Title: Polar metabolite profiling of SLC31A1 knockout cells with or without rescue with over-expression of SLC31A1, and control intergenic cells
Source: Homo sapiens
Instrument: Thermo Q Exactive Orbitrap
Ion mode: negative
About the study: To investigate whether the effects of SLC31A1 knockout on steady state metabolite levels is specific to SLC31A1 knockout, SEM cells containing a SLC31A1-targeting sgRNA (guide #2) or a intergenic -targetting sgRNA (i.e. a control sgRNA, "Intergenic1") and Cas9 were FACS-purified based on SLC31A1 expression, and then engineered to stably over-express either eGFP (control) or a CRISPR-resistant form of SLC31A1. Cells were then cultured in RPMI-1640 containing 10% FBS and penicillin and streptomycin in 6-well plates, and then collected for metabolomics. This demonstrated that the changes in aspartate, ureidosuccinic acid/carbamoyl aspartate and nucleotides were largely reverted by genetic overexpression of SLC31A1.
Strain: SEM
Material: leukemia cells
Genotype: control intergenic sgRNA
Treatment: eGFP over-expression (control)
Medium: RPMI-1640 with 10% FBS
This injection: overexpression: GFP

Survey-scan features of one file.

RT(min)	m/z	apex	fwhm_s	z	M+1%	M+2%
1.63	318.112	6.3e5	5	-	-	-
1.63	292.132	6.2e5	8	-	-	-
1.63	290.117	6.1e5	8	-	-	-
1.63	260.079	6.1e5	7	-	-	-
1.63	310.107	6.1e5	7	-	-	-
1.63	225.078	6.1e5	7	-	-	-
1.63	300.122	6.0e5	8	-	-	-
1.63	238.085	6.0e5	7	-	-	-
1.63	299.127	5.9e5	11	-	-	-
1.63	266.105	5.9e5	7	-	-	-
1.63	217.110	5.9e5	6	-	-	-
1.63	293.128	5.9e5	6	-	-	-
1.63	333.122	5.9e5	11	-	-	-
1.63	245.116	5.9e5	9	-	-	-
1.63	268.085	5.8e5	6	-	-	-
1.63	110.072	5.8e5	13	-	-	-
1.63	256.096	5.8e5	7	-	-	-
1.63	262.085	5.8e5	7	-	-	-
1.63	251.069	5.7e5	7	-	-	-
1.63	524.272	5.7e5	5	-	-	-
1.63	309.122	5.7e5	5	-	-	-
1.63	188.047	5.7e5	11	-	-	-
1.63	198.067	5.6e5	11	-	-	-
1.63	279.112	5.6e5	6	-	-	-
1.63	365.149	5.6e5	5	-	-	-
1.63	292.096	5.6e5	11	-	-	-
1.66	861.551	1.6e6	17	1	48	-
1.66	311.154	1.4e6	5	-	-	-
1.66	182.047	1.4e6	14	-	-	-
1.66	786.531	1.3e6	16	-	-	-
1.66	884.539	1.3e6	14	-	-	-
1.66	325.169	1.3e6	7	-	-	-
1.66	158.047	1.2e6	14	-	-	-
1.66	353.216	1.2e6	3	-	-	-
1.66	473.284	1.1e6	6	1	29	-
1.66	381.248	1.1e6	6	-	-	-
1.66	367.232	1.1e6	12	-	-	-
1.66	536.506	1.0e6	9	1	36	-
1.66	149.083	9.3e5	14	-	-	-
1.66	325.205	8.8e5	8	-	-	-
1.66	147.031	8.4e5	16	-	-	-
1.66	911.566	7.7e5	16	-	-	-
1.66	208.063	7.0e5	13	-	-	-
1.66	117.046	6.7e5	16	-	-	-
1.66	165.041	6.2e5	13	-	-	-
1.66	864.571	6.2e5	10	-	-	-
1.66	698.559	6.1e5	13	-	-	-
1.66	117.021	5.9e5	13	-	-	-
1.69	750.546	1.9e6	32	-	-	-
1.69	748.528	1.7e6	17	1	50	-
1.69	835.535	1.6e6	17	-	-	-
1.69	764.525	1.3e6	19	-	-	-
1.69	311.188	1.2e6	14	-	-	-
1.69	138.031	6.8e5	16	-	-	-
1.71	818.557	2.0e6	24	1	55	-
1.71	722.515	1.7e6	19	-	-	-
1.71	760.515	1.5e6	13	-	-	-
1.71	863.567	1.4e6	16	-	-	-
1.71	673.483	1.2e6	21	-	-	-
1.71	794.553	1.2e6	14	-	-	-
1.71	842.557	9.9e5	13	-	-	-
1.71	716.525	8.6e5	9	-	-	-
1.71	774.544	7.6e5	13	-	-	-
1.71	810.530	7.6e5	14	-	-	-
1.71	341.206	6.7e5	14	-	-	-
1.71	311.194	5.6e5	6	-	-	-
1.71	552.274	5.6e5	9	-	-	-
1.73	311.184	6.6e5	9	-	-	-
1.74	846.588	4.1e6	22	1	48	-
1.74	766.542	3.0e6	24	1	39	-
1.74	792.541	2.6e6	16	1	68	-
1.74	763.562	2.3e6	24	1	50	-
1.74	742.541	1.9e6	32	1	54	-
1.74	836.546	1.6e6	17	-	-	-
1.74	868.571	1.6e6	19	-	-	-
1.74	744.556	1.4e6	33	-	-	-
1.74	699.499	1.3e6	16	-	-	-
1.74	775.551	1.0e6	16	-	-	-
1.74	751.549	9.5e5	16	-	-	-
1.74	812.546	9.1e5	14	-	-	-
1.74	671.467	8.4e5	16	1	49	-
1.74	297.170	6.4e5	8	-	-	-
1.74	686.422	6.3e5	5	1	68	-
1.76	281.249	1.6e6	14	-	-	-
1.76	323.169	3.0e6	12	-	-	-
1.76	435.959	2.5e6	8	-	-	-
1.76	848.603	2.4e6	38	1	50	-
1.76	870.587	1.9e6	14	-	-	-
1.76	528.274	1.6e6	4	-	-	-
1.76	485.993	1.5e6	13	-	-	-
1.76	226.006	1.4e6	6	-	-	-
1.76	776.559	1.2e6	16	-	-	-
1.76	616.472	1.2e6	14	1	36	-
1.76	844.571	1.2e6	19	-	-	-
1.76	383.009	1.2e6	14	-	-	-
1.76	337.185	1.2e6	6	-	-	-
1.76	310.157	1.0e6	11	-	-	-
1.76	763.204	9.7e5	6	-	-	-
1.76	277.991	9.0e5	8	-	-	-
1.76	872.602	7.5e5	8	-	-	-
1.79	249.153	3.1e6	8	-	-	-
1.79	283.138	3.1e6	10	1	25	-
1.79	295.138	3.0e6	9	1	24	42
1.79	183.012	2.2e6	14	-	-	-
1.79	259.984	2.0e6	12	-	-	-
1.79	422.973	1.6e6	11	-	-	-
1.79	311.154	1.6e6	6	-	-	-
1.79	327.165	1.5e6	11	-	-	-
1.79	154.996	1.3e6	14	-	-	-
1.79	265.148	1.2e6	13	-	-	-
1.79	179.017	1.2e6	13	-	-	-
1.79	94.114	1.2e6	8	-	-	-
1.79	561.053	1.1e6	6	-	-	-
1.79	623.082	1.1e6	5	-	-	-
1.79	94.753	1.1e6	9	-	-	-
1.79	341.180	1.1e6	6	-	-	-
1.79	269.249	9.7e5	13	-	-	-
1.79	373.992	9.4e5	8	-	-	-
1.79	290.991	8.9e5	13	-	-	-
1.79	267.025	8.9e5	8	-	-	-
1.79	108.004	8.9e5	6	-	-	-
1.79	325.148	8.1e5	11	-	-	-
1.79	505.250	6.7e5	13	-	-	-
1.79	473.223	6.4e5	5	-	-	-
1.79	269.122	6.3e5	6	-	-	-
1.79	281.122	6.1e5	11	-	-	-
1.79	569.056	6.0e5	8	-	-	-
1.79	510.255	5.7e5	11	-	-	-
1.81	309.153	4.5e6	11	-	-	-
1.81	425.996	4.0e6	13	-	-	-
1.81	560.056	1.5e6	6	-	-	-
1.81	348.038	1.5e6	12	-	-	-
1.81	241.218	7.4e5	11	-	-	-
1.81	324.172	7.1e5	13	-	-	-
1.81	339.164	5.7e5	9	-	-	-
1.82	260.993	4.3e6	11	1	16	14
1.82	420.034	3.3e6	12	-	-	-
1.82	224.002	3.2e6	12	-	-	-
1.82	168.966	2.6e6	14	-	-	-
1.82	305.019	2.4e6	11	-	-	-
1.82	185.969	2.0e6	16	-	-	-
1.82	107.044	1.7e6	5	-	-	-
1.82	363.978	1.5e6	12	-	-	-
1.82	151.981	1.4e6	8	-	-	-
1.82	226.074	1.4e6	4	-	-	-
1.82	584.072	1.3e6	8	-	-	-
1.82	382.998	1.2e6	12	-	-	-
1.82	410.979	1.2e6	13	-	-	-
1.82	613.083	1.1e6	8	-	-	-
1.82	225.010	9.7e5	13	-	-	-
1.82	294.179	9.4e5	10	-	-	-
1.82	455.972	9.4e5	13	-	-	-
1.82	239.060	8.5e5	14	-	-	-
1.82	288.016	8.3e5	8	-	-	-
1.82	226.110	7.8e5	5	-	-	-
1.82	94.113	7.5e5	8	-	-	-
1.82	122.991	7.4e5	16	-	-	-
1.82	242.068	7.3e5	5	-	-	-
1.82	487.240	7.1e5	16	-	-	-
1.82	388.061	7.0e5	9	-	-	-
1.82	597.088	6.8e5	9	-	-	-
1.82	230.994	6.4e5	6	-	-	-
1.82	265.121	6.2e5	11	-	-	-
1.82	422.959	5.8e5	13	-	-	-
1.84	599.067	1.4e6	6	-	-	-
1.84	545.057	1.1e6	6	-	-	-
1.84	626.078	9.9e5	9	-	-	-
1.84	572.056	9.4e5	5	-	-	-
1.84	640.094	9.3e5	11	-	-	-
1.84	587.067	8.8e5	10	-	-	-
1.84	617.078	8.4e5	8	-	-	-
1.84	590.067	6.0e5	9	-	-	-
1.84	656.088	6.0e5	8	-	-	-
1.84	289.980	4.6e6	11	1	13	14
1.84	379.032	3.7e6	13	-	-	-
1.84	379.027	2.5e6	11	-	-	-
1.84	212.002	2.4e6	14	-	-	-
1.84	123.999	2.3e6	14	-	-	-
1.84	228.022	2.2e6	12	-	-	-
1.84	154.003	1.7e6	13	-	-	-
1.84	378.975	1.6e6	13	-	-	-
1.84	352.981	1.4e6	8	-	-	-
1.84	229.017	1.4e6	8	-	-	-
1.84	318.998	1.3e6	9	-	-	-
1.84	257.990	1.2e6	9	-	-	-
1.84	222.078	1.1e6	9	-	-	-
1.84	341.061	1.1e6	11	-	-	-
1.84	289.024	9.8e5	9	-	-	-
1.84	280.953	9.0e5	6	-	-	-
1.84	480.310	9.0e5	10	-	-	-
1.84	313.149	8.9e5	7	-	-	-
1.84	506.979	8.8e5	9	-	-	-
1.84	745.559	8.7e5	9	-	-	-
1.84	391.025	7.7e5	13	-	-	-
1.84	379.206	7.7e5	8	-	-	-
1.84	500.279	7.2e5	7	-	-	-
1.84	316.011	6.1e5	8	-	-	-
1.84	299.202	6.0e5	8	-	-	-
1.86	454.969	4.9e6	13	-	-	-
1.86	378.982	4.8e6	13	-	-	-
1.86	275.980	2.4e6	14	-	-	-
1.86	408.981	2.1e6	11	-	-	-
1.87	393.023	2.3e6	11	-	-	-
1.87	227.202	2.1e6	12	-	-	-
1.87	226.006	1.9e6	9	-	-	-
1.87	309.171	1.7e6	8	-	-	-
1.87	600.066	7.4e5	8	-	-	-
1.87	416.948	7.1e5	14	-	-	-
1.87	297.244	7.1e5	6	-	-	-
1.87	614.079	5.6e5	11	-	-	-
1.89	223.029	8.9e5	13	-	-	-
1.90	202.074	4.8e6	6	-	-	-
1.90	228.089	4.7e6	3	-	-	-
1.90	184.063	4.6e6	9	-	-	-
1.90	173.047	4.5e6	6	-	-	-
1.90	108.020	4.5e6	6	-	-	-
1.90	144.057	4.5e6	11	-	-	-
1.90	107.025	4.4e6	11	-	-	-
1.90	274.003	4.3e6	8	-	-	-
1.90	82.041	4.3e6	11	-	-	-
1.90	214.074	4.2e6	6	-	-	-
1.90	123.056	4.2e6	16	-	-	-
1.90	216.089	4.2e6	9	-	-	-
1.90	177.078	4.0e6	9	-	-	-
1.90	137.036	3.9e6	6	-	-	-
1.90	116.026	3.9e6	11	-	-	-
1.90	173.083	3.8e6	6	-	-	-
1.90	164.047	3.7e6	6	-	-	-
1.90	95.025	3.6e6	11	-	-	-
1.90	179.058	3.6e6	6	-	-	-
1.90	178.062	3.5e6	6	-	-	-
1.90	146.036	3.5e6	6	-	-	-
1.90	149.047	3.5e6	6	-	-	-
1.90	174.067	3.4e6	6	-	-	-
1.90	210.079	3.4e6	11	-	-	-
1.90	133.041	3.3e6	6	-	-	-
1.90	125.036	3.3e6	6	-	-	-
1.90	111.020	3.3e6	5	-	-	-
1.90	152.047	3.2e6	6	-	-	-
1.90	182.047	3.1e6	6	-	-	-
1.90	583.072	3.0e6	3	-	-	-
1.90	241.085	3.0e6	3	-	-	-
1.90	225.090	3.0e6	3	-	-	-
1.90	205.073	2.9e6	6	-	-	-
1.90	244.084	2.9e6	5	-	-	-
1.90	213.089	2.9e6	6	-	-	-
1.90	183.068	2.9e6	16	-	-	-
1.90	98.025	2.8e6	6	-	-	-
1.90	166.062	2.8e6	5	-	-	-
1.90	172.958	2.8e6	10	-	-	-
1.90	97.041	2.7e6	9	-	-	-
1.90	190.073	2.7e6	6	-	-	-
1.90	191.058	2.7e6	6	-	-	-
1.90	158.036	2.7e6	6	-	-	-
1.90	199.063	2.7e6	6	-	-	-
1.90	161.083	2.6e6	6	-	-	-
1.90	193.073	2.6e6	6	-	-	-
1.90	92.026	2.6e6	16	-	-	-
1.90	81.046	2.5e6	112	-	-	-
1.90	230.105	2.5e6	3	-	-	-
1.90	243.100	2.5e6	3	-	-	-
1.90	158.072	2.5e6	9	-	-	-
1.90	232.084	2.5e6	3	-	-	-
1.90	176.047	2.4e6	5	-	-	-
1.90	203.058	2.4e6	6	-	-	-
1.90	237.089	2.4e6	3	-	-	-
1.90	110.036	2.4e6	8	-	-	-
1.90	169.052	2.4e6	9	-	-	-
1.90	139.051	2.3e6	6	-	-	-
1.90	151.051	2.3e6	6	-	-	-
1.90	174.078	2.3e6	6	-	-	-
1.90	123.020	2.3e6	6	-	-	-
1.90	191.094	2.2e6	5	-	-	-
1.90	255.100	2.2e6	3	-	-	-
1.90	242.105	2.2e6	4	-	-	-
1.90	204.089	2.2e6	11	-	-	-
1.90	239.105	2.2e6	3	-	-	-
1.90	217.073	2.1e6	6	-	-	-
1.90	226.073	2.1e6	3	-	-	-
1.90	223.074	2.1e6	3	-	-	-
1.90	269.116	2.0e6	4	-	-	-
1.90	257.116	2.0e6	3	-	-	-
1.90	190.062	2.0e6	6	-	-	-
1.90	149.036	2.0e6	6	-	-	-
1.90	229.084	2.0e6	3	-	-	-
1.90	165.078	1.9e6	5	-	-	-
1.90	267.100	1.9e6	7	-	-	-
1.90	147.031	1.9e6	5	-	-	-
1.90	172.052	1.8e6	11	-	-	-
1.90	227.069	1.8e6	3	-	-	-
1.90	240.089	1.8e6	3	-	-	-
1.90	258.100	1.8e6	5	-	-	-
1.90	253.084	1.8e6	3	-	-	-
1.90	256.084	1.8e6	4	-	-	-
1.90	280.095	1.7e6	5	-	-	-
1.90	230.068	1.7e6	6	-	-	-
1.90	254.116	1.7e6	3	-	-	-
1.90	143.036	1.7e6	6	-	-	-
1.90	120.020	1.7e6	9	-	-	-
1.90	99.020	1.7e6	43	-	-	-
1.90	199.170	1.6e6	9	-	-	-
1.90	159.031	1.6e6	10	-	-	-
1.90	231.089	1.6e6	5	-	-	-
1.90	227.105	1.6e6	3	-	-	-
1.90	251.105	1.6e6	3	-	-	-
1.90	282.111	1.6e6	4	-	-	-
1.90	96.009	1.6e6	5	-	-	-
1.90	162.031	1.5e6	5	-	-	-
1.90	246.100	1.5e6	4	-	-	-
1.90	224.094	1.5e6	9	-	-	-
1.90	271.095	1.5e6	3	-	-	-
1.90	216.124	1.5e6	9	-	-	-
1.90	252.100	1.5e6	4	-	-	-
1.90	180.078	1.4e6	6	-	-	-
1.90	212.058	1.4e6	8	-	-	-
1.90	249.089	1.4e6	4	-	-	-
1.90	259.095	1.4e6	6	-	-	-
1.90	215.105	1.4e6	6	-	-	-
1.90	229.987	1.4e6	5	-	-	-
1.90	285.111	1.4e6	3	-	-	-
1.90	254.105	1.3e6	2	-	-	-
1.90	273.111	1.3e6	6	-	-	-
1.90	264.100	1.3e6	7	-	-	-
1.90	296.127	1.3e6	3	-	-	-
1.90	82.030	1.3e6	19	-	-	-
1.90	281.116	1.3e6	6	-	-	-
1.90	229.073	1.3e6	5	-	-	-
1.90	260.116	1.3e6	6	-	-	-
1.90	199.074	1.3e6	8	-	-	-
1.90	847.591	1.2e6	21	-	-	-
1.90	260.079	1.2e6	6	-	-	-
1.90	622.083	1.2e6	6	-	-	-
1.90	234.100	1.2e6	5	-	-	-
1.90	294.111	1.2e6	4	-	-	-
1.90	297.111	1.2e6	5	-	-	-
1.90	198.990	1.1e6	19	-	-	-
1.90	266.116	1.1e6	4	-	-	-
1.90	283.095	1.1e6	7	-	-	-
1.90	270.100	1.0e6	5	-	-	-
1.90	265.085	1.0e6	4	-	-	-
1.90	308.127	1.0e6	11	-	-	-
1.90	819.560	1.0e6	6	-	-	-
1.90	238.074	1.0e6	11	-	-	-
1.90	306.111	1.0e6	8	-	-	-
1.90	292.096	1.0e6	9	-	-	-
1.90	185.155	9.5e5	8	-	-	-
1.90	290.025	9.4e5	2	-	-	-
1.90	233.057	9.4e5	5	-	-	-
1.90	309.122	9.4e5	3	-	-	-
1.90	272.116	9.2e5	6	-	-	-
1.90	235.074	9.2e5	4	-	-	-
1.90	576.052	9.0e5	3	-	-	-
1.90	276.101	8.8e5	5	-	-	-
1.90	279.100	8.8e5	8	-	-	-
1.90	290.116	8.7e5	11	-	-	-
1.90	252.089	8.6e5	2	-	-	-
1.90	244.121	8.4e5	3	-	-	-
1.90	322.106	8.2e5	3	-	-	-
1.90	239.069	8.0e5	8	-	-	-
1.90	310.143	7.9e5	4	-	-	-
1.90	333.122	7.9e5	5	-	-	-
1.90	241.121	7.8e5	7	-	-	-
1.90	277.095	7.8e5	3	-	-	-
1.90	298.106	7.5e5	5	-	-	-
1.90	324.122	7.5e5	3	-	-	-
1.90	256.096	7.3e5	3	-	-	-
1.90	282.100	7.2e5	3	-	-	-
1.90	331.051	7.0e5	7	-	-	-
1.90	262.085	7.0e5	3	-	-	-
1.92	349.978	1.5e6	10	-	-	-
1.92	210.041	3.5e6	11	-	-	-
1.92	639.900	2.4e6	6	1	20	-
1.92	551.958	2.3e6	3	1	28	-
1.92	456.974	2.3e6	11	-	-	-
1.92	682.013	2.0e6	5	1	27	-
1.92	503.974	1.7e6	6	1	14	34
1.92	522.922	1.7e6	13	-	-	-
1.92	240.034	1.3e6	7	-	-	-
1.92	458.970	1.1e6	7	-	-	-
1.92	332.975	7.4e5	8	-	-	-
1.92	584.358	7.0e5	16	-	-	-
1.92	499.101	5.9e5	6	-	-	-
1.92	583.931	5.6e5	6	-	-	-
1.95	556.327	6.2e5	15	-	-	-
1.97	498.291	1.3e6	12	-	-	-
1.98	350.985	1.1e6	10	-	-	-
2.00	149.010	9.7e5	10	-	-	-
2.00	768.555	6.0e5	11	-	-	-
2.03	743.545	5.8e5	14	-	-	-
2.03	167.038	5.8e5	10	-	-	-
2.05	249.047	1.0e6	8	-	-	-
2.05	359.169	8.2e5	10	-	-	-
2.05	212.012	3.0e6	6	-	-	-
2.05	323.035	2.9e6	5	1	16	-
2.05	591.945	1.8e6	4	1	27	-
2.05	354.963	1.1e6	8	-	-	-
2.05	116.929	9.6e5	14	-	-	-
2.05	214.009	9.2e5	6	-	-	-
2.05	232.044	9.0e5	5	-	-	-
2.05	344.027	8.6e5	7	-	-	-
